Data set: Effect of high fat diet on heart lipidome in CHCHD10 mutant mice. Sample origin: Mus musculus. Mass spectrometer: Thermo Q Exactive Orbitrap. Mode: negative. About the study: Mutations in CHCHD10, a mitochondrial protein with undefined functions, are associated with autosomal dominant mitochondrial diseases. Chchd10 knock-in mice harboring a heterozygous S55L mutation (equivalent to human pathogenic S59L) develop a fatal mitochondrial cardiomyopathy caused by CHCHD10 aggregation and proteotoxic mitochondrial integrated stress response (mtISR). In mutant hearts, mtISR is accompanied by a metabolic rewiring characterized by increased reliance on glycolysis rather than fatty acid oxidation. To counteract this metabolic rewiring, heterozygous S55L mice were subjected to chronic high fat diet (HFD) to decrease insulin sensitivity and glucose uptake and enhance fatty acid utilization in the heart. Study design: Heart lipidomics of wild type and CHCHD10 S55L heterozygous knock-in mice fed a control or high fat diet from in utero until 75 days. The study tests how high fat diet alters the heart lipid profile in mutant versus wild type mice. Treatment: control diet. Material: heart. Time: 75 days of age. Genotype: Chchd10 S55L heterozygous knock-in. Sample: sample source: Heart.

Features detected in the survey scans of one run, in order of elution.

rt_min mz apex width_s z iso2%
1.97 502.9835 1.4e5 6 - -
1.97 214.0332 1.4e5 8 - -
1.97 466.0208 1.3e5 6 - -
1.97 275.0542 1.3e5 5 - -
1.97 603.0011 1.3e5 5 - -
1.97 346.9335 1.3e5 6 - -
1.97 428.8980 1.3e5 5 - -
1.97 311.0139 1.3e5 7 - -
1.97 297.9849 1.3e5 7 - -
1.97 414.9597 1.3e5 5 - -
1.97 517.9362 1.2e5 5 - -
1.97 490.0000 1.2e5 5 - -
1.97 290.0342 1.2e5 6 - -
1.97 352.9884 1.1e5 6 - -
1.97 743.9416 1.1e5 5 - -
1.97 533.9104 1.1e5 5 - -
1.97 332.9568 1.0e5 6 - -
1.97 316.9826 1.0e5 6 - -
1.97 264.0281 1.0e5 7 - -
1.97 382.1009 9.8e4 8 - -
1.97 408.9938 9.6e4 6 - -
1.97 217.0483 9.5e4 5 - -
1.97 394.1030 7.7e4 6 - -
1.97 345.0459 5.8e4 9 - -
1.97 507.0026 5.6e4 7 - -
1.97 618.9782 5.5e4 5 - -
1.97 366.0455 4.7e4 7 - -
1.97 340.0110 4.3e4 8 - -
1.99 347.0706 5.2e5 6 - -
1.99 612.9201 5.0e5 6 - -
1.99 346.9723 4.9e5 7 - -
1.99 298.0698 4.3e5 19 - -
1.99 577.0407 4.3e5 6 1 -
1.99 252.0548 4.2e5 8 - -
1.99 299.0877 4.1e5 7 - -
1.99 419.0216 3.9e5 7 - -
1.99 593.0150 3.9e5 6 - -
1.99 558.9891 3.9e5 6 - -
1.99 420.1251 3.5e5 7 - -
1.99 456.0021 3.3e5 6 - -
1.99 498.0315 3.2e5 6 - -
1.99 523.8816 3.1e5 6 - -
1.99 242.0795 3.0e5 13 - -
1.99 418.0006 3.0e5 6 - -
1.99 259.9400 2.9e5 9 - -
1.99 279.0274 2.8e5 7 - -
1.99 431.0911 2.8e5 8 - -
1.99 503.9764 2.7e5 7 - -
1.99 347.1130 2.7e5 7 - -
1.99 440.0284 2.5e5 6 - -
1.99 680.0729 2.4e5 5 - -
1.99 251.0179 2.3e5 5 - -
1.99 386.1319 2.2e5 5 - -
1.99 543.0622 2.2e5 5 - -
1.99 469.0469 2.1e5 7 - -
1.99 514.0049 2.1e5 8 - -
1.99 580.9718 2.0e5 6 - -
1.99 345.0973 2.0e5 7 - -
1.99 505.1062 1.9e5 5 - -
1.99 493.9685 1.9e5 7 - -
1.99 407.0989 1.8e5 6 - -
1.99 451.9459 1.8e5 5 - -
1.99 411.9924 1.8e5 6 - -
1.99 505.9740 1.8e5 5 - -
1.99 451.0984 1.7e5 9 - -
1.99 304.0707 1.7e5 8 - -
1.99 364.0918 1.7e5 7 - -
1.99 759.9155 1.7e5 5 - -
1.99 454.9010 1.6e5 7 - -
1.99 217.0297 1.6e5 7 - -
1.99 354.0269 1.6e5 7 - -
1.99 718.0288 1.6e5 5 - -
1.99 521.0335 1.5e5 3 - -
1.99 518.9574 1.5e5 6 - -
1.99 576.9604 1.5e5 5 - -
1.99 650.9732 1.5e5 7 - -
1.99 510.0312 1.4e5 5 - -
1.99 581.9925 1.4e5 7 - -
1.99 259.0225 1.3e5 21 - -
1.99 740.0118 1.3e5 8 - -
1.99 595.0126 1.2e5 3 - -
1.99 560.9857 1.2e5 5 - -
1.99 569.9067 1.2e5 5 - -
1.99 410.1273 1.2e5 5 - -
1.99 455.1016 1.2e5 7 - -
1.99 585.8796 1.1e5 8 - -
1.99 376.0083 1.1e5 5 - -
1.99 628.9908 1.1e5 3 - -
1.99 435.1244 1.0e5 5 - -
1.99 557.1367 1.0e5 6 - -
1.99 515.9593 9.9e4 5 - -
1.99 291.9300 6.6e4 7 - -
1.99 315.0811 6.0e4 9 - -
1.99 471.0731 6.0e4 10 - -
1.99 399.0995 5.9e4 9 - -
1.99 494.0574 5.8e4 8 - -
1.99 326.0565 5.2e4 6 - -
2.01 380.0823 4.9e5 6 - -
2.01 535.1544 4.7e5 6 1 -
2.01 452.0826 3.8e5 7 - -
2.01 336.0913 3.7e5 6 - -
2.01 293.0495 3.7e5 7 - -
2.01 573.1103 3.4e5 6 1 -
2.01 389.1316 3.3e5 6 - -
2.01 302.0662 3.1e5 7 - -
2.01 348.1050 3.0e5 6 - -
2.01 414.1265 2.7e5 7 - -
2.01 334.0744 2.7e5 6 - -
2.01 499.0515 2.5e5 6 - -
2.01 434.9961 2.4e5 7 - -
2.01 398.1430 2.4e5 8 - -
2.01 323.0595 2.3e5 5 - -
2.01 236.4786 1.9e5 8 - -
2.01 583.0957 1.8e5 6 - -
2.01 471.9867 1.8e5 6 - -
2.01 472.0545 1.6e5 10 - -
2.01 403.0060 1.5e5 8 - -
2.01 523.1576 1.3e5 5 - -
2.01 702.0559 1.2e5 6 - -
2.01 422.9115 1.1e5 5 - -
2.01 438.0669 9.2e4 6 - -
2.01 288.0838 8.7e4 12 - -
2.01 314.0967 5.0e4 8 - -
2.03 312.0951 4.1e5 8 - -
2.03 283.0685 3.1e5 9 - -
2.03 372.1050 2.9e5 6 - -
2.03 391.1043 2.2e5 5 - -
2.03 209.0666 1.7e5 8 - -
2.03 306.0583 1.4e5 8 - -
2.03 292.0674 1.4e5 6 - -
2.03 445.0542 1.2e5 10 - -
2.03 266.9597 1.2e5 7 - -
2.03 225.0617 9.4e4 10 - -
2.03 490.0385 8.9e4 5 - -
2.03 387.0323 8.9e4 6 - -
2.03 406.9374 8.2e4 7 - -
2.03 313.9969 8.0e4 6 - -
2.03 302.9550 7.1e4 13 - -
2.05 316.0344 4.6e5 5 - -
2.05 265.0192 4.0e5 7 - -
2.05 298.0238 3.5e5 8 1 -
2.05 208.9858 3.2e5 12 - -
2.05 276.0407 2.6e5 7 - -
2.05 228.0641 2.3e5 16 - -
2.05 365.0504 1.9e5 8 - -
2.05 320.0623 1.6e5 5 - -
2.05 302.0523 1.5e5 8 - -
2.05 310.0782 1.4e5 6 - -
2.05 210.9829 1.4e5 7 - -
2.05 441.0682 1.4e5 3 - -
2.05 298.0017 1.3e5 7 - -
2.05 390.1156 1.3e5 6 - -
2.05 319.0782 1.1e5 6 - -
2.05 355.0759 1.1e5 5 - -
2.05 266.0892 6.8e4 6 - -
2.05 379.1007 6.7e4 12 - -
2.05 457.0630 6.7e4 3 - -
2.05 229.1556 5.9e4 5 - -
2.05 375.1174 5.9e4 8 - -
2.05 365.9901 5.7e4 9 - -
2.05 282.0279 5.7e4 6 - -
2.05 363.1047 5.5e4 3 - -
2.07 219.0147 2.5e5 31 - -
2.07 239.0773 9.3e4 5 - -
2.07 248.0401 6.3e4 4 - -
2.07 310.1147 4.7e4 5 - -
2.07 312.1303 4.7e4 5 - -
2.07 241.0830 4.5e4 6 - -
2.07 462.1734 4.2e4 5 - -
2.09 247.0632 3.1e5 6 - -
2.09 269.0879 1.4e5 8 - -
2.09 379.0852 1.4e5 16 - -
2.09 356.1214 1.3e5 6 - -
2.09 237.0618 8.8e4 6 - -
2.09 248.9247 8.0e4 11 - -
2.09 392.1208 5.8e4 8 - -
2.09 231.0877 5.8e4 172 - -
2.09 343.1176 5.7e4 6 - -
2.09 225.0408 4.6e4 61 - -
2.11 251.9951 3.0e5 8 - -
2.11 277.0737 2.4e5 7 - -
2.11 395.0611 2.1e5 7 - -
2.11 611.1458 1.5e5 53 1 -
2.11 236.0210 1.3e5 9 - -
2.11 258.0500 1.1e5 6 - -
2.11 216.0686 8.3e4 7 - -
2.11 274.0334 7.5e4 7 - -
2.11 332.0966 6.8e4 6 - -
2.11 341.0796 5.4e4 6 - -
2.11 257.0759 5.1e4 7 - -
2.11 389.0984 4.3e4 6 - -
2.13 217.0120 3.6e5 7 - -
2.13 359.1252 1.9e5 11 1 -
2.13 231.0320 1.1e5 7 - -
2.13 418.0930 9.4e4 11 - -
2.13 201.0381 9.1e4 7 - -
2.13 366.0503 6.7e4 7 - -
2.13 365.0907 6.2e4 6 - -
2.13 342.0880 5.9e4 8 - -
2.15 357.1057 1.5e5 12 1 -
2.15 331.0845 1.2e5 6 - -
2.15 391.1162 9.1e4 8 - -
2.15 221.0124 6.1e4 7 - -
2.15 402.1379 5.5e4 7 - -
2.15 560.2767 5.4e4 7 1 -
2.17 277.1229 4.4e5 8 1 4
2.17 313.0998 2.0e5 7 1 42
2.17 355.1104 1.4e5 7 - -
2.17 279.0724 1.0e5 8 - -
2.17 367.1547 6.2e4 8 - -
2.19 269.0437 4.5e5 8 1 32
2.19 323.0987 4.2e5 10 1 -
2.19 347.0599 2.6e5 8 1 -
2.19 233.0669 1.3e5 10 - -
2.19 409.1654 5.0e4 8 - -
2.19 261.1347 4.2e4 7 - -
2.23 298.9434 8.0e4 7 - -
2.25 329.1909 1.5e5 8 1 8
2.29 659.3963 5.5e4 8 1 -
2.37 329.1149 1.6e5 10 1 -
2.43 369.2288 6.8e4 12 1 -
2.45 341.1151 8.7e4 11 1 -
2.53 497.1684 5.5e4 24 - -
2.57 313.1201 1.7e5 27 1 -
2.59 242.1767 3.8e5 10 1 -
2.66 447.1352 1.6e5 10 1 -
2.70 329.2340 8.3e4 10 1 -
2.70 353.2341 4.7e4 10 1 -
2.94 267.1145 5.9e4 10 1 -
3.19 581.2418 1.2e5 11 1 7
3.27 499.2604 1.1e5 10 1 -
3.29 410.2221 5.1e5 8 1 32
3.29 785.4754 2.3e5 8 1 33
3.29 464.2772 1.0e5 8 1 -
3.29 488.2386 7.3e4 12 1 -
3.29 472.2227 7.0e4 10 1 -
3.45 329.0475 2.9e5 9 1 6
3.45 375.0530 9.2e4 9 1 -
3.45 392.0434 8.1e4 9 1 -
3.45 365.0241 7.4e4 9 1 38
3.53 581.2418 2.6e5 11 1 8
3.61 661.2777 5.2e4 25 - -
3.63 267.1145 4.9e4 12 1 -
3.70 617.2745 4.5e4 11 1 -
3.76 431.1846 3.7e5 9 1 4
3.76 448.1751 1.8e5 9 1 4
3.76 421.1561 1.6e5 9 1 32
3.80 311.2234 4.3e4 39 - -
3.94 297.1534 4.5e5 17 1 5
3.94 265.1483 4.3e5 9 1 5
3.94 350.1260 4.7e4 10 1 -
4.12 505.2582 7.1e4 10 1 -
4.16 390.2406 1.2e5 9 1 4
4.27 643.2903 1.9e5 10 1 8
4.29 581.2418 7.4e4 9 1 8
4.31 590.2511 4.7e4 10 1 -
4.41 586.3158 1.1e5 8 1 -
4.45 687.2770 5.1e5 8 1 8
4.45 739.2484 1.8e5 8 1 -
4.45 749.2473 1.2e5 8 1 13
4.45 755.2644 1.1e5 8 1 7
4.45 719.2141 8.7e4 8 1 47
4.45 703.2503 8.3e4 8 - -
4.45 1239.5850 6.0e4 8 1 -
4.45 677.2475 5.4e4 10 1 38
4.47 704.2682 1.2e5 10 1 11
4.47 817.2345 7.1e4 10 1 -
4.47 304.9146 4.4e4 122 - -
4.47 718.2073 4.2e4 8 - -
4.49 544.2684 1.5e5 10 1 9
4.51 562.3158 1.5e5 23 1 -
4.51 498.3555 5.0e4 10 1 -
4.51 481.3649 4.4e4 10 1 -
4.55 396.1465 1.1e5 22 1 -
4.55 379.1564 8.4e4 22 1 -
4.57 309.1746 1.3e5 7 1 -
4.57 481.2577 1.2e5 11 1 -
4.57 663.2759 9.3e4 9 1 -
4.59 279.1639 1.0e5 9 1 -
4.61 520.2687 2.0e5 10 1 5
4.61 555.2737 1.3e5 9 1 7
4.61 498.2635 6.3e4 12 1 -
4.65 481.2027 4.2e4 10 1 -
4.67 645.3058 9.4e4 9 1 8
4.71 570.2850 5.3e4 9 1 -
4.82 531.2737 1.3e5 9 1 -
4.88 353.2009 6.2e4 9 1 -
4.90 317.2125 4.4e4 11 1 -
4.96 575.2610 1.3e5 8 1 -
4.96 592.2520 4.6e4 8 1 -
4.98 474.2631 5.1e4 15 - -
5.00 538.3156 4.4e5 8 1 6
5.00 512.2997 1.7e5 8 1 -
5.02 629.3215 1.4e5 8 1 9
5.02 689.2932 1.1e5 8 1 -
5.02 602.3030 8.6e4 10 1 41
5.02 748.3066 8.2e4 8 1 -
5.02 697.3112 4.6e4 8 1 -
5.02 696.2928 4.3e4 8 - -
5.04 680.3190 2.7e5 8 1 8
5.04 664.3035 1.2e5 8 1 5
5.04 552.3101 9.0e4 8 1 -
5.04 485.0693 8.0e4 7 1 -
5.04 742.2914 5.6e4 8 1 -
5.04 397.2268 4.7e4 7 1 -
5.04 732.2911 4.3e4 8 1 -
5.08 645.3055 1.9e5 9 1 10
5.08 386.2375 8.7e4 9 1 -
5.08 546.2844 4.6e4 10 1 -
5.14 570.2844 2.2e5 11 1 -
5.16 653.3022 2.2e5 10 1 10
5.16 410.1621 1.2e5 15 - -
5.18 393.1719 1.1e5 24 1 -
5.20 508.2762 2.8e5 8 1 -
5.20 575.2611 6.1e4 8 - -
5.22 295.2278 2.3e5 9 1 -
5.22 646.2874 6.6e4 7 - -
5.22 303.2329 4.9e4 9 - -
5.22 740.2796 4.7e4 7 - -
5.24 656.3185 5.3e5 8 1 11
5.24 605.3212 3.0e5 8 1 5
5.24 609.2570 2.3e5 8 1 9
5.24 1067.6104 2.1e5 6 1 19
5.24 528.3092 1.9e5 8 1 -
5.24 578.3020 1.8e5 7 1 39
5.24 660.2535 1.8e5 8 1 15
5.24 640.3021 1.8e5 7 1 -
5.24 450.2628 1.6e5 7 1 -
5.24 622.2554 1.5e5 8 1 -
5.24 654.2367 1.3e5 8 1 -
5.24 644.2367 1.3e5 8 1 -
5.24 724.3060 1.2e5 8 1 -
5.24 323.1898 1.1e5 7 - -
5.24 718.2893 9.5e4 8 1 -
5.24 582.2370 8.6e4 8 1 30
5.24 673.3108 8.2e4 7 1 -
5.24 672.2921 8.1e4 7 - -
5.24 1071.5456 6.9e4 6 1 -
5.24 624.2023 6.4e4 6 - -
5.24 672.2087 5.8e4 8 1 -
5.24 736.2616 5.7e4 9 1 -
5.24 734.2608 5.6e4 7 - -
5.24 677.2445 5.6e4 8 - -
5.24 708.2891 5.5e4 7 1 -
5.24 1135.5972 5.4e4 5 1 -
5.24 625.2302 5.1e4 6 - -
5.24 1091.6103 5.0e4 6 1 -
5.24 786.2767 5.0e4 7 - -
5.24 1131.6633 4.9e4 6 1 -
5.24 670.2098 4.3e4 7 - -
5.26 1049.5647 8.5e4 7 1 -
5.26 608.2395 8.4e4 8 - -
5.26 640.3268 5.9e4 7 1 -
5.26 728.2410 5.9e4 8 - -
5.26 676.2276 5.8e4 8 - -
5.26 850.4706 4.7e4 7 1 -
5.28 722.2238 8.3e4 8 - -
5.30 486.3433 6.0e4 9 - -
5.32 297.2434 9.1e4 16 - -
5.34 762.2761 1.7e5 8 1 -
5.34 780.2482 6.2e4 9 1 -
5.34 406.2343 5.2e4 5 - -
5.34 701.2789 5.1e4 9 - -
5.34 779.2628 4.8e4 5 - -
5.36 700.3054 4.5e5 9 1 10
5.36 694.2888 2.9e5 8 1 -
5.36 1151.6498 2.8e5 6 1 24
5.36 649.3100 2.0e5 8 1 -
5.36 533.2884 1.9e5 7 1 -
5.36 684.2894 1.9e5 9 1 -
5.36 710.2610 1.7e5 9 1 98
5.36 1100.6531 1.6e5 7 1 -
5.36 716.2800 1.4e5 8 - -
5.36 279.2327 1.3e5 8 - -
5.36 343.2276 1.2e5 8 1 -
5.36 778.2486 1.0e5 8 - -
5.36 717.2966 1.0e5 9 - -
5.36 1073.6339 1.0e5 6 - -
5.36 1219.6385 9.9e4 6 1 -
5.36 768.2930 9.1e4 9 1 -
5.36 1140.6359 8.3e4 6 1 -
5.36 689.2920 8.2e4 9 - -
5.36 608.3575 8.0e4 7 - -
5.36 830.5014 7.4e4 7 - -
5.36 291.1601 7.4e4 9 - -
5.36 1169.6411 6.6e4 6 - -
5.36 678.3100 6.5e4 7 - -
5.36 830.2636 5.9e4 9 - -
5.36 777.2431 5.9e4 9 - -
5.36 563.9798 5.8e4 6 - -
5.36 705.4096 5.5e4 6 - -
5.36 665.3783 5.4e4 6 - -
5.36 784.2666 4.7e4 9 - -
5.38 557.2875 3.9e5 7 1 11
5.38 648.2919 2.9e5 8 - -
5.38 1043.6111 2.9e5 9 1 25
5.38 844.5165 1.3e5 7 1 -
5.38 233.1546 1.2e5 116 - -
5.38 709.2542 1.2e5 9 - -
5.38 622.2891 9.8e4 9 1 77
